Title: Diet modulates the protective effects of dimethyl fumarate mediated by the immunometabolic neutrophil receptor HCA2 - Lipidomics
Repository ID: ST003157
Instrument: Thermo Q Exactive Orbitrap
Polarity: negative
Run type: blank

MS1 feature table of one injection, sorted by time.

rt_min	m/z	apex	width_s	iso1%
33.38	828.850	3.0e4	101	-
33.43	1138.785	3.0e4	33	-
33.48	1408.739	3.0e4	46	-
33.50	1306.115	3.0e4	138	-
33.59	962.831	3.6e4	209	-
33.59	851.824	2.9e4	113	-
33.63	945.827	5.3e4	367	-
33.65	1326.730	3.9e4	34	-
33.65	919.811	2.9e4	46	-
33.67	667.372	4.3e4	70	-
33.67	806.525	2.9e4	73	-
33.70	1046.748	4.7e4	64	-
33.70	780.492	2.9e4	37	-
33.79	1003.833	4.1e4	189	-
33.81	1114.735	3.7e4	218	-
33.86	827.587	3.6e4	183	-
33.86	673.745	3.1e4	100	-
33.86	928.680	2.8e4	54	-
33.88	732.460	1.4e5	369	-
33.88	760.492	9.3e4	205	-
33.88	677.400	9.0e4	285	-
33.88	817.558	3.8e4	107	-
33.88	516.796	2.8e4	35	-
33.98	1070.796	3.2e4	39	-
34.08	991.814	2.8e4	8	-
34.15	891.724	2.9e4	179	-
34.15	1082.812	2.9e4	140	-
34.19	1408.730	3.2e4	8	-
34.22	821.842	2.9e4	15	-
34.30	1134.798	3.1e4	44	-
34.34	762.490	4.4e4	136	-
34.34	750.463	4.3e4	304	-
34.34	724.429	3.3e4	194	58
34.34	669.369	2.9e4	63	-
34.37	718.481	3.7e4	224	-
34.37	1333.144	3.1e4	61	65
34.37	690.414	3.0e4	76	-
34.37	528.816	2.9e4	174	-
34.37	1472.738	2.8e4	63	-
34.39	715.461	6.3e4	193	-
34.41	658.395	1.0e5	284	-
34.41	700.479	6.7e4	153	-
34.41	434.857	6.7e4	189	-
34.41	438.099	6.5e4	316	30
34.41	687.761	5.5e4	20	-
34.41	650.364	5.3e4	91	-
34.41	769.764	3.1e4	83	-
34.43	719.860	2.8e4	23	-
34.43	1305.112	2.8e4	137	-
34.48	783.837	3.3e4	55	-
34.50	1211.995	2.9e4	181	-
34.57	978.761	3.9e4	212	-
34.57	760.863	2.9e4	56	-
34.79	770.521	8.1e4	284	-
34.79	788.523	7.9e4	424	-
34.79	756.541	3.8e4	195	-
34.86	761.495	5.1e4	582	-
34.93	1326.733	2.9e4	136	-
34.99	1066.809	2.9e4	43	-
35.04	692.793	3.0e4	116	-
35.06	690.450	4.7e4	81	-
35.10	1340.747	3.1e4	35	-
35.15	742.489	1.0e5	533	55
35.15	694.400	6.4e4	129	-
35.15	668.366	6.2e4	146	36
35.15	649.369	5.8e4	119	-
35.15	910.774	5.3e4	206	-
35.15	553.840	5.2e4	23	-
35.15	844.586	4.9e4	47	57
35.15	696.398	4.6e4	173	36
35.15	778.494	3.6e4	64	-
35.15	784.573	3.1e4	171	-
35.17	676.397	2.1e5	483	-
35.17	686.426	1.9e5	258	43
35.17	704.429	1.7e5	592	47
35.17	571.851	1.5e5	49	22
35.17	352.854	1.5e5	49	-
35.17	714.458	1.4e5	500	-
35.17	557.835	1.1e5	13	-
35.17	420.842	1.1e5	47	-
35.17	366.869	1.1e5	113	-
35.17	585.866	9.7e4	8	-
35.17	678.395	8.4e4	332	46
35.17	500.785	7.5e4	166	-
35.17	514.801	7.0e4	80	-
35.17	733.463	6.6e4	173	-
35.17	366.906	5.9e4	155	-
35.17	619.773	5.9e4	58	-
35.17	428.070	5.6e4	389	-
35.17	670.732	5.4e4	23	-
35.17	638.337	5.4e4	76	-
35.17	826.584	5.0e4	253	-
35.17	789.526	4.9e4	96	70
35.17	700.443	4.5e4	37	-
35.17	771.524	4.5e4	121	-
35.17	570.835	3.9e4	167	-
35.17	488.829	3.8e4	172	-
35.17	674.726	3.8e4	116	-
35.17	684.748	3.8e4	40	-
35.17	672.447	3.6e4	123	-
35.17	556.817	3.5e4	218	-
35.17	599.882	3.4e4	23	-
35.17	502.781	3.4e4	32	-
35.17	688.742	3.3e4	152	-
35.17	657.867	3.2e4	187	-
35.17	656.717	3.0e4	44	-
35.17	701.777	2.9e4	190	-
35.24	935.845	3.0e4	116	-
35.28	1182.723	3.3e4	202	-
35.28	1070.796	3.0e4	63	-
35.31	772.884	2.9e4	81	-
35.33	719.861	3.1e4	39	-
35.33	959.844	3.0e4	50	-
35.35	855.835	3.0e4	42	-
35.53	634.890	3.6e4	76	-
35.60	502.846	3.8e4	58	-
35.65	685.866	3.7e4	21	-
35.65	976.848	2.8e4	66	-
35.69	772.805	3.4e4	84	-
35.73	648.366	1.3e5	499	-
35.73	798.552	5.9e4	216	-
35.73	728.510	4.2e4	32	-
35.73	434.894	3.5e4	38	45
35.73	707.429	3.0e4	8	-
35.73	575.864	3.0e4	188	-
35.75	816.554	6.2e4	196	-
35.75	711.840	4.5e4	70	-
35.75	640.335	3.3e4	30	-
35.75	572.853	3.1e4	62	-
35.80	923.824	3.0e4	20	-
35.84	854.615	3.7e4	163	-
35.93	851.824	2.9e4	31	-
35.98	976.766	3.2e4	63	-
35.98	1486.751	3.1e4	150	-
36.01	991.811	3.4e4	24	-
36.01	650.869	2.9e4	253	-
36.01	1149.791	2.9e4	99	-
36.05	672.411	3.3e4	163	-
36.05	923.824	3.1e4	33	-
36.05	707.824	3.1e4	204	-
36.11	760.862	3.4e4	33	-
36.14	964.826	3.5e4	20	-
36.14	867.858	3.2e4	31	-
36.20	810.863	3.5e4	202	-
36.22	666.369	8.4e4	392	-
36.32	702.878	2.9e4	57	-
36.32	566.902	2.9e4	197	-
36.36	638.824	4.8e4	359	-
36.39	823.736	3.3e4	176	-
36.39	818.554	3.1e4	118	-
36.61	624.805	4.2e4	160	-
36.67	639.858	2.8e4	14	-
36.70	588.898	1.9e6	11	11
36.70	656.886	1.6e6	10	12
36.70	724.874	1.5e6	10	10
36.70	520.911	1.4e6	11	10
36.70	792.861	1.3e6	9	14
36.70	860.849	9.9e5	9	12
36.70	928.836	8.8e5	9	18
36.70	996.824	8.3e5	9	20
36.70	602.915	6.9e5	98	10
36.70	806.877	6.8e5	10	13
36.70	670.902	6.4e5	13	10
36.70	738.890	6.2e5	13	14
36.70	1064.811	6.1e5	9	26
36.70	942.852	5.6e5	9	17
36.70	1010.840	4.9e5	9	20
36.70	1132.798	4.9e5	9	17
36.70	1078.827	4.6e5	9	11
36.70	874.865	4.6e5	13	16
36.70	534.927	4.4e5	877	-
36.70	1200.786	3.8e5	9	34
36.70	1146.815	3.5e5	9	-
36.70	1214.803	3.3e5	9	23
36.70	969.839	3.1e5	9	-
36.70	962.830	2.9e5	7	-
36.70	1282.789	2.9e5	9	-
36.70	1268.772	2.9e5	9	28
36.70	1105.812	2.6e5	10	-
36.70	1071.819	2.4e5	7	-
36.70	826.854	2.3e5	7	-
36.70	1037.825	2.3e5	7	34
36.70	1336.761	2.3e5	7	43
36.70	1350.776	2.2e5	9	-
36.70	758.867	2.2e5	9	-
36.70	1173.801	2.2e5	9	-
36.70	901.851	2.1e5	10	-
36.70	867.856	2.1e5	11	-
36.70	765.875	2.1e5	9	-
36.70	1418.764	2.1e5	9	-
36.70	1003.832	2.1e5	7	-
36.70	833.863	2.0e5	9	-
36.70	1404.746	2.0e5	9	-
36.70	935.844	1.9e5	7	-
36.70	799.868	1.9e5	9	-
36.70	1139.808	1.8e5	7	37
36.70	752.904	1.8e5	9	-
36.70	1098.803	1.7e5	9	-
36.70	1044.833	1.7e5	7	-
36.70	1472.736	1.6e5	9	-
36.70	1275.782	1.6e5	7	-
36.70	731.881	1.5e5	9	-
36.70	894.842	1.5e5	7	-
36.70	684.918	1.3e5	11	-
36.70	820.894	1.3e5	10	-
36.70	888.882	1.2e5	13	-
36.70	616.930	1.1e5	888	-
36.70	956.870	1.1e5	26	-
36.70	1160.830	1.0e5	7	-
36.70	1234.782	1.0e5	7	-
36.70	1024.858	1.0e5	10	-
36.70	840.871	9.1e4	14	-
36.70	1540.722	8.9e4	9	-
36.70	690.880	7.9e4	12	-
36.70	772.884	7.8e4	10	-
36.70	697.887	7.5e4	9	-
36.70	1296.799	7.5e4	9	-
36.70	1032.811	7.1e4	10	-
36.70	548.943	7.1e4	70	-
36.70	1092.844	6.4e4	17	-
36.70	1228.814	6.0e4	9	-
36.70	908.859	5.3e4	10	-
36.70	398.951	4.8e4	13	-
36.77	452.923	4.1e5	11	7
36.77	1030.818	2.1e5	7	-
36.77	384.935	1.6e5	10	-
36.77	466.939	1.5e5	190	-
36.77	316.948	1.5e5	13	-
36.77	483.797	5.9e4	15	-
36.77	1512.717	5.0e4	14	-
36.77	984.842	4.5e4	14	-
36.77	1230.775	4.4e4	10	-
36.77	469.781	4.3e4	11	-
36.77	1069.799	4.3e4	18	-
36.77	1226.779	4.2e4	12	-
36.77	1120.814	4.1e4	13	-
36.77	1217.774	3.2e4	20	-
36.77	736.832	3.1e4	21	-
36.77	974.828	3.0e4	13	-
36.80	762.851	2.5e5	6	-
36.80	694.864	2.3e5	6	-
36.80	830.839	2.2e5	6	-
36.80	898.827	2.0e5	6	-
36.80	966.815	1.2e5	6	-
36.80	1034.802	9.7e4	5	-
36.80	560.904	9.3e4	12	-
36.80	492.916	7.1e4	12	-
36.80	970.828	6.8e4	13	-
36.80	848.867	6.6e4	16	-
36.80	782.916	5.4e4	9	-
36.80	1117.800	4.5e4	6	-
36.80	1238.764	4.3e4	13	-
36.80	1036.812	3.7e4	17	-
36.82	626.876	1.9e5	6	-
36.82	558.888	1.5e5	6	-
36.82	844.855	1.1e5	6	-
36.84	766.863	1.5e5	14	-
36.84	630.888	1.2e5	14	-
36.84	834.850	1.1e5	14	-
36.84	902.839	1.1e5	13	-
36.84	780.878	6.4e4	14	-
36.84	876.838	6.0e4	5	-
36.84	712.891	5.6e4	16	-
36.84	934.792	5.4e4	4	-
36.84	916.855	5.0e4	9	-
36.84	944.824	4.9e4	4	-
36.84	808.846	4.7e4	16	-
36.84	1012.810	4.1e4	5	-
36.84	644.903	3.7e4	9	-
36.84	1002.781	3.5e4	5	-
36.84	662.844	3.1e4	5	-
36.86	698.875	1.3e5	14	-
36.86	582.884	5.5e4	22	-
36.86	650.872	5.0e4	9	-
36.86	718.859	4.6e4	6	-
36.86	786.846	4.6e4	6	-
36.86	562.900	4.4e4	7	-
36.86	514.897	4.0e4	16	-
36.86	732.874	3.9e4	4	-
36.86	760.846	3.7e4	4	-
36.86	596.900	3.3e4	11	-
36.86	692.858	3.1e4	7	-
36.86	828.835	3.0e4	4	-
36.86	868.852	2.9e4	6	-
36.86	896.823	2.9e4	4	-
37.02	469.785	2.6e5	10	-
37.02	483.801	2.6e5	10	-
37.02	557.838	4.2e4	12	28
37.11	465.790	9.3e4	10	-
37.11	479.806	8.2e4	7	-
37.11	553.808	4.8e4	12	-
37.11	684.753	4.7e4	20	-
37.11	510.809	3.3e4	17	-
37.11	567.824	3.0e4	12	-
37.11	493.822	3.0e4	17	-
37.30	469.785	7.4e4	5	-
37.30	352.856	3.8e4	5	-
37.90	498.787	1.1e5	11	-
37.90	656.719	4.9e4	8	-
37.90	670.734	3.5e4	8	-
